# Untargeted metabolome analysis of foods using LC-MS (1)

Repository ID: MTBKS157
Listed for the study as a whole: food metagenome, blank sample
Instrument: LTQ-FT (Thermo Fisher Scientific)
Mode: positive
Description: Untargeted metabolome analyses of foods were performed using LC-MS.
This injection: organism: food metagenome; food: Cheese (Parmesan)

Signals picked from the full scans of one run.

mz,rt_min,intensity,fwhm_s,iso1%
987.912,38.58,4.1e5,15,-
696.480,38.58,3.9e5,17,-
530.593,38.58,3.7e5,15,-
790.228,38.58,3.3e5,12,-
766.827,38.58,3.2e5,15,-
971.048,38.58,3.2e5,29,-
583.030,38.58,3.1e5,34,-
555.319,38.58,3.1e5,14,-
697.117,38.58,3.0e5,25,-
754.320,38.58,2.9e5,17,-
927.238,38.58,2.8e5,24,-
1128.468,38.58,2.7e5,8,-
900.888,38.58,2.6e5,25,-
927.033,38.61,7.3e5,18,-
1129.041,38.61,6.0e5,10,-
696.571,38.61,5.5e5,25,-
987.787,38.61,4.6e5,17,-
1128.897,38.61,4.6e5,13,-
1095.041,38.61,4.1e5,22,-
927.363,38.61,3.5e5,35,-
1059.837,38.61,3.4e5,27,-
1129.186,38.61,3.0e5,13,-
647.587,38.61,2.9e5,29,-
987.663,38.61,2.9e5,12,67
583.229,38.61,2.8e5,20,-
752.922,38.61,2.8e5,12,-
571.254,38.63,1.3e6,24,-
618.941,38.63,1.2e6,24,-
571.100,38.63,1.2e6,22,-
696.754,38.63,1.1e6,17,-
571.023,38.63,8.8e5,15,-
619.025,38.63,8.5e5,18,-
675.300,38.63,6.7e5,12,-
638.857,38.63,5.7e5,13,-
851.030,38.63,5.6e5,12,49
571.484,38.63,5.1e5,24,-
530.378,38.63,4.9e5,13,-
728.786,38.63,4.4e5,35,-
824.140,38.63,4.0e5,24,-
833.041,38.63,3.2e5,14,-
